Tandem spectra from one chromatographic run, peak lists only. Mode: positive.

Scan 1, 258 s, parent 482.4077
strong (>30%): 283.1768 441.2975 482.4048
medium (5-30%): 89.0626 133.0863 177.1144 465.3764 465.4043
weak (<5%): 195.1188 239.1438 283.0514 317.9240 317.9505 339.9759 359.9554 362.9512 414.2689 441.3484 465.3157 465.3537

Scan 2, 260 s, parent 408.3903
strong (>30%): 149.0234 391.2841
medium (5-30%): 167.0339 279.1585
weak (<5%): 113.1325

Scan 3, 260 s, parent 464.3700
strong (>30%): 74.0979 171.1383
medium (5-30%): 88.1119 147.0686 341.0220 341.9958 343.0120 343.9784 359.0256 362.0203 404.9959 417.3226 423.2702 423.3007 429.0877 429.3592 431.0838 447.1026 447.1207 447.3195 447.3628 447.4070

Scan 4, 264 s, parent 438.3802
strong (>30%): 239.1497 397.2929 421.3506 438.3786
medium (5-30%): 89.0615 133.0861 155.0321 173.0426 256.9681 257.9712 285.1676 415.3053
weak (<5%): 88.1129

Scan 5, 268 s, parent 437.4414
strong (>30%): 88.1132 100.1125 256.9638 274.9769 377.2908
medium (5-30%): 98.9745 149.0247 316.9824 317.0075 334.9950 350.3447 355.2729 376.2866 377.1223 392.2908 395.3022 396.2942 414.2990 420.3170 437.4455
weak (<5%): 214.9518 292.9826

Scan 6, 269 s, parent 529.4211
strong (>30%): 59.0628 139.1219 413.2672 529.4199
medium (5-30%): 139.0476 192.0675 356.2881 362.9551 364.9880 366.9928 368.2403 380.9637 425.0252 427.0530 429.0386 469.2778 494.4251 512.3599
weak (<5%): 128.9557 139.0826 310.9267 427.2791

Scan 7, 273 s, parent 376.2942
strong (>30%): 256.9643 376.2959
medium (5-30%): 57.0742 85.1026 95.0960 98.9790 169.9052 201.1450 228.9400 274.9353 274.9709 274.9892 285.2797 289.9687 292.9541 316.0022 341.2292 341.3094
weak (<5%): 359.2411

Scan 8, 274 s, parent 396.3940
strong (>30%): 59.0635
medium (5-30%): 338.3478

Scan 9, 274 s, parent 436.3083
strong (>30%): 376.2934 394.2981 419.3154 436.3076
medium (5-30%): 113.1357 149.0247 149.0378 262.9754 391.2974 392.1563 395.2774
weak (<5%): 71.0870 271.9742

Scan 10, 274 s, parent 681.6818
strong (>30%): 344.3519
medium (5-30%): 344.3762 645.4129 664.4407
weak (<5%): 413.2647 681.6876

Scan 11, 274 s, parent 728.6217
strong (>30%): 391.2852
medium (5-30%): 149.0233 167.0315 279.1603
weak (<5%): 261.1419 667.5137

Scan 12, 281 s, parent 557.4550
strong (>30%): 59.0631 557.4469
medium (5-30%): 332.9332 413.2650
weak (<5%): 167.0801 167.1530 338.9670 497.2428

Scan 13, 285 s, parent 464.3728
strong (>30%): 74.0985 171.1369 429.0904 447.1171 464.3660
medium (5-30%): 88.1137 137.0115 149.0228 165.0393 223.0645 299.9348 341.0144 342.0215 343.0165 359.9309 361.0319 391.2840 417.3204 429.3148 431.0935 447.3268 447.3655

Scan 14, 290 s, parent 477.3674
strong (>30%): 59.0633 477.3691
medium (5-30%): 149.0251 372.2462 372.9429 392.9959 416.9301 460.2821
weak (<5%): 214.9530 312.9249 390.9511 395.2745

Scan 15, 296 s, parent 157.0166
strong (>30%): 97.0646 98.9767
medium (5-30%): 54.9886 56.9701 71.9543 74.9368 77.0398 79.0523 93.0671 97.9899 112.0789 115.9561 116.9883 121.0640 138.9513 138.9671 139.0756 139.0826 139.9680

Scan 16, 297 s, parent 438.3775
strong (>30%): 239.1487 397.2934 421.3573 438.3809
medium (5-30%): 89.0613 133.0853 155.0309 173.0433 256.9654 257.9707 285.1604 308.0331 415.3084
weak (<5%): 137.1537 151.0965 177.1080 195.1222 257.9197 274.9710 343.0616 397.2679 403.2807

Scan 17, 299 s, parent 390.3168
strong (>30%): 355.2858
medium (5-30%): 201.1484 229.1430 229.1807 373.2952 390.3209
weak (<5%): 57.0721 127.1127 155.1422

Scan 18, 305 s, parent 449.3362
strong (>30%): 59.0630 449.3348

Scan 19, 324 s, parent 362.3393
strong (>30%): 201.1483 327.2524
medium (5-30%): 57.0733 127.1115 362.3388
weak (<5%): 145.1231 345.2623

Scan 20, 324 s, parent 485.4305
strong (>30%): 59.0640 485.4305
weak (<5%): 95.0592 214.9867 216.9457 298.9846 317.0108 324.2282 397.2868 425.1386

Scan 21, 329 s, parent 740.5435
strong (>30%): 740.5433
medium (5-30%): 88.1131 350.3477
weak (<5%): 680.3779

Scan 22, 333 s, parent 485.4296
strong (>30%): 59.0636 485.4261
medium (5-30%): 173.0400 468.4487
weak (<5%): 172.9742 173.0782 321.0253 381.0558 468.3708

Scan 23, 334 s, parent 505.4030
strong (>30%): 59.0626 328.2548 355.2863 505.3989
medium (5-30%): 115.0862 133.0835 149.0301 201.1463 268.9871 327.2379 327.2545 340.9879 344.2188 361.2871 361.3059 392.2842 399.2798 445.0770
weak (<5%): 322.9615

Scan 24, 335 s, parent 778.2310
strong (>30%): 778.2278
medium (5-30%): 281.0503 341.0172 355.0662 356.0732 357.0671 371.1021 372.1020 373.1006 429.0884 430.0897 431.0875 445.1169 447.1213 505.0984 743.1866
weak (<5%): 223.0633 282.0534 283.0501 297.0813 343.0129 504.1075

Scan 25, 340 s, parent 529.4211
strong (>30%): 59.0628 529.4194
medium (5-30%): 139.1216 413.2682 512.2134
weak (<5%): 59.0868 60.0759 102.1309 138.1262 217.1035 413.2878

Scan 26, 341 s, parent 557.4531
strong (>30%): 59.0623 557.4508
medium (5-30%): 413.2695
weak (<5%): 167.0759 332.9272 475.2246 475.2354 496.9534 540.1730

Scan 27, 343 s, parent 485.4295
strong (>30%): 59.0635 485.4345
medium (5-30%): 424.9771
weak (<5%): 364.9756 425.3307 468.2133

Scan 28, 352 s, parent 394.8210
strong (>30%): 184.0734 264.2690 385.8138
medium (5-30%): 150.0255 151.0284 195.1211 270.2788 318.2795 324.2929 377.3230 394.8185
weak (<5%): 125.0001 149.0239

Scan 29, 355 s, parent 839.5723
strong (>30%): 579.5341
medium (5-30%): 822.5480 839.5769

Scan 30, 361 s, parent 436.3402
strong (>30%): 149.0225 271.9756 391.2842 419.3173
medium (5-30%): 71.0875 85.1035 88.1141 229.9254 256.9617 262.9759 271.9467 275.1681 289.9877 315.9969 353.9460 376.0257
weak (<5%): 104.9928 167.0326 395.2865

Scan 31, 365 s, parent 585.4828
strong (>30%): 59.0638 585.4796
medium (5-30%): 413.2703 525.3428 529.3844
weak (<5%): 128.9566 195.0352 195.0856 195.1501 225.0046 226.0065 332.9794 414.2892 429.2448 429.9762 502.2687 507.0833 507.2279 508.3479 515.2344 525.2263 549.1516

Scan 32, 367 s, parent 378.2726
strong (>30%): 162.9473 369.2686 378.2728
medium (5-30%): 118.9207 222.0189 240.0304 256.9637 257.9671 264.2698 275.9812
weak (<5%): 86.0987 121.0997 180.9533 184.0723 198.9703 246.1486 255.9812 259.1550 297.0104 308.2253 318.0260 343.2383

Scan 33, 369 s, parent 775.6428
strong (>30%): 717.5898
medium (5-30%): 184.0734 775.6409

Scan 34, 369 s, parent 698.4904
strong (>30%): 681.4730
medium (5-30%): 119.0863
weak (<5%): 413.3203

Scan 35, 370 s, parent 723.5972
strong (>30%): 664.5250 723.5974
medium (5-30%): 540.5331
weak (<5%): 510.5163 516.5150 534.5230

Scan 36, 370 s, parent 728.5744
strong (>30%): 184.0731 680.4981 717.5879 728.5748
medium (5-30%): 556.5062
weak (<5%): 718.5854

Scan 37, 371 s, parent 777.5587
strong (>30%): 719.5954
medium (5-30%): 184.0740 185.0750 680.5005 718.5899 739.5743 747.5535 777.5666
weak (<5%): 556.5044 718.0151

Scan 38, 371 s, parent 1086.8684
strong (>30%): 717.5919 739.5670 1086.8668
medium (5-30%): 184.0719 556.5151 680.4955 740.5861 741.5830 1024.5507 1026.5371 1026.6023 1046.0597
weak (<5%): 680.5244 740.5585

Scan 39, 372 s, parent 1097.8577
strong (>30%): 739.5715 1097.8669
medium (5-30%): 680.5021
weak (<5%): 556.5063

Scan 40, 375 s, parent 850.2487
strong (>30%): 355.0707 371.1016 850.2517
medium (5-30%): 281.0513 341.0200 429.0892 445.1208 503.1083 815.2178
weak (<5%): 223.0632 266.9988 297.0821 299.0622 359.0284 415.0367 519.1423 577.1243

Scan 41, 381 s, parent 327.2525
strong (>30%): 327.2524
medium (5-30%): 57.0723 127.1134 152.0595 153.0634 215.0251 224.9762 228.0971 251.0446 266.9886 310.2192
weak (<5%): 57.0887 59.0641 109.1013 137.0234 151.0530 152.0748 180.9760 224.9838 233.0394 262.9283 267.0130

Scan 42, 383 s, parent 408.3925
strong (>30%): 149.0233 391.2838
medium (5-30%): 167.0340 279.1610
weak (<5%): 113.1338 261.1489

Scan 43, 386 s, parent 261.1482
strong (>30%): 98.9771 99.9792 140.0031 159.0348
medium (5-30%): 54.9888 116.9815 141.0117 141.0452 158.9958 159.9976 160.0323 160.0373 178.0093 201.0625 226.1486 244.1309
weak (<5%): 141.1643

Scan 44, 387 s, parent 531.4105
strong (>30%): 531.4183
medium (5-30%): 105.0007 141.0863 327.2468 327.2634 341.2232 342.2342 355.2839 356.2863 370.2614 514.3773
weak (<5%): 59.0629 71.0853 341.2654 370.2945

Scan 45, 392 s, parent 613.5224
strong (>30%): 59.0628 223.0889 281.0547 356.0687 413.2617 488.0537
medium (5-30%): 282.0486 298.0743 355.0952 357.0748 358.0662 414.2708 423.0525 475.3553 487.0533 506.0623 506.0735 506.0982 509.1515 519.8936 579.5152 596.4017

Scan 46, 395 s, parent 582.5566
strong (>30%): 582.5540
medium (5-30%): 59.0626 506.4940
weak (<5%): 192.1026 192.1348 192.1601 236.2294 444.3419 481.2150 506.5159 524.5096

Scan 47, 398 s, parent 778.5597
strong (>30%): 579.5375
medium (5-30%): 491.3459 593.4974 743.6163 778.5704
weak (<5%): 473.3236 761.6525

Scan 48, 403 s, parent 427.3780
strong (>30%): 185.1141 218.9826 344.9804 410.3914
medium (5-30%): 59.0627 109.1076 246.9418 262.9693 348.9865 357.0544

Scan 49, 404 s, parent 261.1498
strong (>30%): 98.9759 160.0359
medium (5-30%): 99.9789 140.0020 141.0039 158.9965 159.0269 159.9967 160.0123 177.0040 178.0044 201.0288 201.0502 220.0564
weak (<5%): 54.9867 141.0419 151.8600 159.9712 183.8484 201.0762 219.0567

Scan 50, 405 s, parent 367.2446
strong (>30%): 367.2501
medium (5-30%): 126.9064 180.9753 220.9686 263.0185 280.0916
weak (<5%): 88.1173

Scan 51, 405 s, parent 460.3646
strong (>30%): 271.1897 299.2223 327.2500 355.2849 460.3623
medium (5-30%): 127.1115 299.1831
weak (<5%): 69.0482 109.1009 355.2424 363.3081 425.3593 443.3329

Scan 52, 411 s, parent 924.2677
strong (>30%): 924.2706
medium (5-30%): 281.0505 341.0166 355.0706 371.1024 429.0886 445.1193 889.2347
weak (<5%): 221.0832 223.0608 267.0023 285.0151 297.0779 299.0613 359.0284 415.0402 503.1087 519.1456 577.1424 667.1816 921.2598

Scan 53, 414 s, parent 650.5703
strong (>30%): 88.1133 570.4589 650.5730
medium (5-30%): 259.2830 314.9287 391.2805 563.3949 585.2182 615.2795 641.8797
weak (<5%): 133.0845 184.0765 217.1229 259.1001 511.2076 553.4631 615.3246 632.5073

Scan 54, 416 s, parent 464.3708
strong (>30%): 74.0982 343.0221 429.0907 431.0842 447.1275 447.3534 464.3697
medium (5-30%): 88.1146 102.1291 147.0668 149.0234 165.0412 167.0338 171.1375 181.0405 223.0627 225.0475 359.9968 403.9667 406.3203 429.2302 435.3385

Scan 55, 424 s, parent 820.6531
strong (>30%): 762.6000
medium (5-30%): 184.0734 820.6531

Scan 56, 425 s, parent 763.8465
strong (>30%): 184.0734 185.0762
medium (5-30%): 125.0000 761.1530
weak (<5%): 511.3589

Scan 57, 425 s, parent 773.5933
strong (>30%): 762.5992
medium (5-30%): 184.0731 601.5178 725.5060 773.5912
weak (<5%): 492.3477 579.5325 763.6016

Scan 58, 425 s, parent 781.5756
strong (>30%): 781.5767
medium (5-30%): 492.3433 579.5332 646.4492
weak (<5%): 492.2714 511.3194 654.2908 725.5125 741.4573 741.4843 763.6096 764.5423

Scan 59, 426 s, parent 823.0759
strong (>30%): 764.6046
medium (5-30%): 184.0731 763.6032 784.5792 785.5856 823.0773
weak (<5%): 185.0778 492.3431 725.5195

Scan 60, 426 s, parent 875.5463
strong (>30%): 875.5408
medium (5-30%): 492.3465 605.2889 815.5186
weak (<5%): 297.0162 433.2761 579.5297 762.5965 784.5482 784.5818 815.5562

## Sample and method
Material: lipid standards
Method: positive mode
Run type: standard
Study: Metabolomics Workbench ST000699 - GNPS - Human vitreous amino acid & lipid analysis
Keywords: Metabolomics Workbench, ST000699, MS analysis
Accession: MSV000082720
